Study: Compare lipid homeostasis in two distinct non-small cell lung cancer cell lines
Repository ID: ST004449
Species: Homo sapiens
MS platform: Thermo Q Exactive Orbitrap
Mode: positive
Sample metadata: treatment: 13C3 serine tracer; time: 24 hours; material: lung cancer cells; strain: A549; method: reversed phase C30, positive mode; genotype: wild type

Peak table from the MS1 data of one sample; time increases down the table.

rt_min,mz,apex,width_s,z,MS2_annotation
1.04,253.239,1.4e6,3,1,
1.04,406.281,1.0e6,8,1,
1.04,262.228,1.0e6,2,-,
1.72,239.149,1.2e6,14,1,
1.75,345.087,5.4e6,8,1,
1.75,284.207,1.8e6,9,1,C12H30NO6+
1.76,212.165,1.5e6,8,1,
1.76,617.435,1.4e6,4,2,
1.76,675.477,1.4e6,6,-,
1.76,240.181,1.4e6,6,-,
1.76,704.497,1.4e6,3,-,
1.76,646.457,1.4e6,3,2,
1.76,458.333,1.3e6,10,1,
1.76,573.409,1.2e6,5,2,
1.76,661.461,1.2e6,5,2,
1.76,719.503,1.2e6,5,2,
1.76,502.359,1.2e6,6,1,
1.76,662.470,1.1e6,7,1,
1.76,588.414,1.1e6,3,2,
1.76,444.317,1.1e6,9,1,C20H46NO9+
1.76,560.401,1.1e6,10,1,
1.76,733.519,1.1e6,4,-,
1.76,544.388,1.1e6,5,2,
1.76,602.431,1.0e6,4,-,
1.76,631.451,1.0e6,7,-,
1.76,706.495,1.0e6,5,1,
1.76,604.427,1.0e6,6,1,
1.76,515.367,1.0e6,5,2,
1.76,777.545,9.8e5,5,1,
1.76,400.291,9.8e5,12,1,C18H42NO8+
1.76,639.448,9.6e5,3,2,
1.76,648.454,9.6e5,6,1,
1.79,226.180,5.3e6,9,1,C13H24NO2+
1.79,244.191,3.8e6,6,1,C13H26NO3+
1.79,289.249,1.1e6,7,-,C15H33N2O3+
1.86,701.620,9.6e6,8,1,
1.86,681.652,5.9e6,5,1,C42H85N2O4+
1.86,228.196,2.2e6,8,1,
1.86,685.625,1.1e6,10,1,
1.88,279.093,1.8e7,5,1,
1.88,746.678,7.5e6,4,1,
1.88,304.300,2.9e6,4,-,
1.88,432.239,1.8e6,5,1,
1.88,730.683,1.4e6,5,1,
1.88,421.317,1.3e6,4,1,
1.88,406.280,1.3e6,5,1,
1.88,472.348,1.0e6,10,1,
2.02,361.184,1.9e6,5,-,
2.04,360.181,9.1e6,5,-,
2.04,315.123,1.5e6,3,1,
2.04,346.165,1.4e6,5,1,
2.32,388.212,4.3e6,4,1,
2.32,332.331,2.8e6,18,1,C23H42N [M]+
2.32,256.227,2.7e6,15,1,C15H30NO2+
2.32,214.180,1.5e6,16,1,
2.32,361.343,1.4e6,13,1,
2.32,241.228,1.2e6,16,1,C14H29N2O+
2.32,429.282,1.0e6,17,1,
2.63,270.243,3.4e6,25,-,C16H32NO2+
2.63,255.243,1.8e6,26,1,C15H31N2O+
2.63,228.196,2.4e6,27,1,C13H26NO2+
2.63,375.358,1.9e6,25,1,
4.54,682.364,4.9e6,63,1,
5.60,315.253,2.2e6,42,1,Dibutyl sebacate; C18H34O4 [M+H]+
5.61,360.311,5.9e6,33,1,
11.72,283.098,9.6e5,2,1,
11.91,701.619,1.3e7,3,1,
11.91,746.677,1.2e7,3,1,
11.91,436.342,9.7e6,3,1,
11.91,681.651,8.6e6,3,1,
11.91,391.284,4.0e6,3,1,
11.91,717.614,1.8e6,3,-,
11.91,406.280,1.6e6,3,1,
11.91,762.672,1.5e6,3,1,
11.91,732.662,9.8e5,2,-,
11.91,730.683,9.6e5,3,1,
12.03,416.373,7.5e6,3,1,
12.08,416.373,1.0e7,1,1,
12.08,436.342,6.5e6,2,1,
12.11,283.098,9.9e5,2,1,
12.23,381.297,1.0e6,2,1,
12.27,416.373,6.0e6,2,1,
12.27,371.315,1.9e6,8,1,Di(2-ethylhexyl) adipate; C22H42O4 [M+H]+
12.46,381.297,1.1e6,5,1,
12.49,811.703,2.7e6,2,1,
12.50,732.661,5.1e6,4,1,
12.50,760.692,2.7e6,4,1,
12.50,774.707,1.6e6,4,1,
12.50,762.670,1.5e6,4,1,
12.50,730.682,1.5e6,4,1,
12.50,718.616,9.7e5,4,1,
12.53,701.618,5.9e7,4,1,
12.53,746.676,5.6e7,4,1,
12.53,717.613,2.1e6,4,-,
12.53,683.609,1.2e6,4,-,
12.53,665.594,1.1e6,4,-,
12.53,745.659,1.1e6,4,-,
12.53,448.290,9.8e5,4,1,
12.61,701.618,8.5e7,4,1,
12.61,746.676,7.9e7,4,1,
